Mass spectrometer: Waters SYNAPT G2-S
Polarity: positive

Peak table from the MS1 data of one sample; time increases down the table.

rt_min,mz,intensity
1.85,163.076,1.8e3
1.85,274.109,1.7e3
1.85,168.102,1.7e3
1.85,339.157,1.3e3
1.85,254.139,1.2e3
1.85,283.112,1.1e3
1.87,244.097,7.2e3
1.87,276.126,6.1e3
1.87,181.134,6.0e3
1.87,209.128,4.1e3
1.87,174.092,3.9e3
1.87,153.139,3.2e3
1.87,159.029,2.6e3
1.87,206.081,2.0e3
1.87,160.076,2.0e3
1.87,174.056,1.7e3
1.87,413.177,1.5e3
1.87,188.108,1.2e3
1.87,232.134,1.0e3
1.87,199.097,1.0e3
1.87,211.133,1.0e3
1.87,248.092,4.5e2
1.89,269.149,5.3e3
1.89,189.127,5.2e3
1.89,166.086,5.1e3
1.89,132.102,4.7e3
1.89,180.066,4.7e3
1.89,123.045,4.2e3
1.89,243.134,4.1e3
1.89,207.138,3.6e3
1.89,264.142,3.3e3
1.89,201.124,3.1e3
1.89,261.090,2.7e3
1.89,231.113,2.4e3
1.89,250.143,2.1e3
1.89,145.029,2.0e3
1.89,270.135,1.9e3
1.89,177.092,1.9e3
1.89,193.123,1.3e3
1.89,147.117,1.2e3
1.89,219.138,9.2e2
1.89,171.116,7.6e2
1.89,169.085,5.4e2
1.89,283.167,5.2e2
1.89,323.158,4.9e2
1.92,109.101,7.5e3
1.92,116.071,6.7e3
1.92,151.112,4.4e3
1.92,177.055,4.3e3
1.92,123.117,3.6e3
1.92,158.081,2.6e3
1.92,143.073,2.4e3
1.92,343.136,2.1e3
1.92,181.097,1.9e3
1.92,331.132,1.8e3
1.92,164.107,1.3e3
1.92,181.049,8.9e2
1.92,151.039,8.4e2
1.93,146.097,5.4e3
1.93,417.118,4.4e3
1.93,176.072,4.0e3
1.93,158.097,4.0e3
1.93,161.108,3.6e3
1.93,163.123,3.3e3
1.93,148.076,2.9e3
1.93,162.091,2.9e3
1.93,176.107,2.9e3
1.93,122.060,2.6e3
1.93,128.071,2.5e3
1.93,330.189,2.1e3
1.93,357.151,1.8e3
1.93,256.118,1.3e3
1.93,346.198,1.3e3
1.93,151.076,1.2e3
1.93,132.081,1.2e3
1.93,202.107,1.1e3
1.93,215.104,1.1e3
1.93,243.114,6.8e2
1.93,271.166,6.1e2
1.93,333.147,5.6e2
1.93,313.177,4.2e2
1.95,209.118,7.1e3
1.95,411.162,5.2e3
1.95,550.343,4.0e3
1.95,191.106,2.6e3
1.95,131.086,2.4e3
1.95,186.113,1.4e3
1.95,425.178,1.4e3
1.95,371.132,1.3e3
1.95,191.144,1.3e3
1.95,173.133,1.3e3
1.95,314.195,1.0e3
1.95,286.110,9.4e2
1.95,229.105,8.6e2
1.95,306.139,8.1e2
1.95,228.124,5.9e2
1.97,247.074,4.7e3
1.97,253.118,1.4e3
1.97,260.093,1.3e3
1.97,207.112,1.2e3
1.97,159.092,1.1e3
1.97,241.155,8.9e2
1.97,249.148,3.8e2
1.99,302.150,5.8e3
1.99,179.107,4.2e3
1.99,373.149,3.7e3
1.99,136.076,1.9e3
1.99,302.196,1.5e3
1.99,125.097,1.4e3
1.99,252.160,1.3e3
1.99,221.120,8.0e2
1.99,204.067,6.8e2
1.99,170.061,6.1e2
2.00,493.281,3.7e3
2.00,177.103,2.9e3
2.00,338.171,2.6e3
2.00,107.086,1.5e3
2.00,296.161,1.4e3
2.00,233.118,8.1e2
2.00,263.103,7.5e2
2.00,249.122,5.9e2
2.00,451.123,5.8e2
2.00,211.134,5.6e2
2.02,303.155,5.4e3
2.02,123.117,4.6e3
2.02,151.112,4.2e3
2.02,131.050,3.9e3
2.02,244.100,3.8e3
2.02,158.082,2.8e3
2.02,325.138,2.1e3
2.02,342.192,2.0e3
2.02,285.144,1.9e3
2.02,195.077,1.7e3
2.02,153.055,1.5e3
2.02,252.087,1.4e3
2.02,262.110,9.5e2
2.02,125.060,9.1e2
2.02,216.138,8.8e2
2.02,225.149,8.4e2
2.02,282.132,8.2e2
2.02,193.050,7.9e2
2.02,269.137,6.2e2
2.02,193.159,5.7e2
2.02,205.099,5.1e2
2.04,154.123,6.1e3
2.04,196.097,2.4e3
2.04,236.091,2.2e3
2.04,192.066,2.1e3
2.04,206.082,1.3e3
2.04,103.055,1.2e3
2.04,204.102,9.4e2
2.04,173.097,8.7e2
2.04,360.191,7.8e2
2.05,126.092,5.7e3
2.05,255.134,4.8e3
2.05,192.102,2.8e3
2.05,137.097,2.2e3
2.05,298.148,2.2e3
2.05,152.107,1.0e3
2.05,245.128,1.0e3
2.05,235.170,7.8e2
2.05,345.145,6.0e2
2.05,245.151,5.9e2
2.05,139.112,5.7e2
2.05,236.139,4.9e2
2.07,294.145,4.5e3
2.07,210.111,4.4e3
2.07,242.139,4.2e3
2.07,375.098,4.2e3
2.07,118.066,4.2e3
2.07,144.045,3.1e3
2.07,594.369,3.0e3
2.07,264.122,2.4e3
2.07,241.105,1.9e3
2.07,125.096,1.8e3
2.07,267.120,1.6e3
2.07,170.117,1.6e3
2.07,135.080,1.5e3
2.07,252.121,1.5e3
2.07,190.086,1.4e3
2.07,224.128,1.3e3
2.07,196.133,1.3e3
2.07,410.106,1.1e3
2.07,246.113,8.8e2
2.07,214.144,7.1e2
2.07,377.094,6.9e2
2.07,311.161,6.8e2
2.07,292.122,6.5e2
2.07,260.093,6.4e2
2.07,298.123,4.2e2
2.07,276.087,4.0e2
2.09,194.082,6.8e3
2.09,280.165,3.8e3
2.09,428.138,2.7e3
2.09,163.039,2.5e3
2.09,123.044,2.3e3
2.09,232.028,2.2e3
2.09,235.133,9.9e2
2.09,239.090,8.4e2
2.09,221.117,5.2e2
2.09,302.107,4.2e2
2.11,182.118,6.0e3
2.11,253.155,5.6e3
2.11,265.154,5.3e3
2.11,209.118,5.3e3
2.11,149.096,4.9e3
2.11,187.123,4.5e3
2.11,274.107,4.2e3
2.11,191.107,4.1e3
2.11,249.110,3.1e3
2.11,120.081,2.9e3
2.11,135.045,2.6e3
2.11,167.107,2.6e3
2.11,227.128,2.2e3
2.11,329.154,1.9e3
2.11,131.086,1.8e3
2.11,260.149,1.7e3
2.11,353.084,1.6e3
2.11,194.119,1.2e3
2.11,222.111,1.1e3
2.11,148.076,1.1e3
2.11,250.144,9.5e2
2.11,244.118,7.6e2
2.11,266.104,7.3e2
2.11,347.165,5.5e2
2.11,220.098,4.6e2
2.11,261.149,4.4e2
2.12,150.092,4.2e3
2.12,440.189,3.9e3
2.12,163.112,3.1e3
2.12,162.092,2.4e3
2.12,238.144,2.3e3
2.12,197.118,2.3e3
2.12,156.066,2.2e3
2.12,219.102,2.1e3
2.12,122.061,1.6e3
2.12,121.102,1.5e3
2.12,343.137,1.4e3
2.12,135.118,1.1e3
2.12,189.091,9.5e2
2.12,145.050,9.5e2
2.12,144.102,5.3e2
2.12,205.086,4.9e2
2.12,127.039,4.7e2
2.12,247.135,4.1e2
2.12,239.127,4.0e2
2.14,189.103,4.1e3
2.14,225.160,3.3e3
2.14,332.207,2.9e3
2.14,168.103,2.0e3
2.14,209.154,2.0e3
2.14,425.178,1.5e3
2.14,427.193,1.0e3
2.14,341.121,4.9e2
2.16,202.098,4.8e3
2.16,211.144,4.1e3
2.16,279.170,2.2e3
2.16,174.055,2.0e3
2.16,593.301,1.5e3
2.16,144.081,1.4e3
2.16,139.075,1.1e3
2.16,203.106,1.1e3
2.16,130.065,1.0e3
2.16,155.072,8.8e2
2.16,258.113,8.7e2
2.16,281.148,8.0e2
2.16,309.131,7.4e2
2.16,143.086,7.0e2
2.16,245.117,5.4e2
2.16,211.107,5.2e2
2.16,247.133,4.9e2
2.16,178.123,4.6e2
2.16,157.101,3.5e2
2.19,147.044,6.2e3
2.19,287.092,2.1e3
2.19,147.081,1.7e3
2.19,277.118,1.6e3
2.19,347.133,9.9e2
2.19,164.107,9.8e2
2.19,283.166,9.1e2
2.19,159.117,6.8e2
2.19,159.081,4.5e2
2.19,113.964,3.5e2
2.20,239.139,7.0e3
2.20,316.212,6.4e3
2.20,279.134,4.8e3
2.20,438.238,4.1e3
2.20,134.097,2.4e3
2.20,355.174,1.5e3
2.20,387.126,1.1e3
2.20,253.144,7.0e2
2.20,245.095,6.5e2
2.20,225.149,6.3e2
2.20,211.095,6.1e2
2.20,221.129,5.3e2
2.20,278.105,5.3e2
2.20,281.136,4.5e2
2.22,198.113,7.3e3
2.22,194.191,6.4e3
2.22,192.102,6.0e3
2.22,592.298,4.6e3
2.22,252.121,3.7e3
2.22,165.092,2.9e3
2.22,238.144,2.6e3
2.22,141.092,2.3e3
2.22,231.066,2.3e3
2.22,193.086,2.3e3
2.22,109.102,2.1e3
2.22,123.081,1.8e3
2.22,155.107,1.6e3
2.22,463.255,1.6e3
2.22,170.118,1.5e3
2.22,209.128,1.2e3
2.22,421.148,9.4e2
2.22,423.163,9.3e2
2.22,265.105,8.6e2
2.22,189.113,6.0e2
2.22,175.076,4.6e2
2.22,221.154,4.1e2
2.24,133.102,3.0e3
2.24,684.213,3.0e3
2.24,193.123,2.4e3
2.24,152.108,1.7e3
2.24,223.095,1.6e3
2.24,151.112,1.5e3
2.24,211.133,1.4e3
2.24,207.101,1.3e3
2.24,175.112,1.3e3
2.24,251.126,1.2e3
2.24,371.131,9.7e2
2.24,357.152,9.3e2
2.24,181.050,8.1e2
2.24,161.096,8.0e2
2.24,110.060,5.0e2
2.24,323.160,4.8e2
2.24,145.065,4.5e2
2.25,373.149,2.2e3
2.25,344.152,2.0e3
2.25,307.116,1.8e3
2.25,156.066,1.1e3
2.25,160.076,9.6e2
2.25,183.102,9.2e2
2.25,204.102,8.0e2
2.25,297.168,7.5e2
2.25,285.076,6.7e2
2.25,441.192,5.6e2
2.25,255.121,4.6e2
2.27,118.066,2.4e3
2.27,344.207,2.0e3
2.27,164.038,2.0e3
2.27,153.090,1.9e3
2.27,197.117,1.8e3
2.27,316.121,1.0e3
2.27,325.121,8.6e2
2.27,164.071,6.3e2
2.27,247.096,4.2e2
2.29,266.139,6.9e3
2.29,121.029,5.8e3
2.29,211.145,3.7e3
2.29,351.138,3.5e3
2.29,307.075,2.5e3
2.29,330.227,2.2e3
2.29,306.132,1.8e3
2.29,274.107,1.7e3
2.29,265.154,1.3e3
2.29,165.128,1.3e3
2.29,253.118,1.1e3
2.29,280.116,1.0e3
2.29,151.076,9.5e2
2.29,258.134,7.2e2
2.29,425.182,5.5e2
2.31,503.123,3.2e3
2.31,187.086,3.1e3
2.31,249.111,1.7e3
2.31,212.129,1.5e3
2.31,301.121,1.2e3
2.31,181.122,1.0e3
2.31,128.050,8.7e2
2.31,200.128,7.6e2
2.31,217.122,5.2e2
2.31,122.061,4.4e2
2.32,126.067,1.8e3
2.32,103.054,1.0e3
2.32,369.152,9.3e2
2.32,167.071,8.5e2
2.32,282.131,8.1e2
2.32,360.148,6.5e2
2.32,219.139,6.4e2
2.32,331.135,5.1e2
2.34,326.197,4.8e3
2.34,319.038,4.5e3
2.34,328.211,1.8e3
2.34,262.017,1.5e3
2.34,242.139,1.5e3
2.34,188.107,1.3e3
2.34,188.072,1.1e3
2.34,412.143,8.0e2
2.34,315.132,6.7e2
2.34,468.250,6.7e2
2.34,247.131,4.7e2
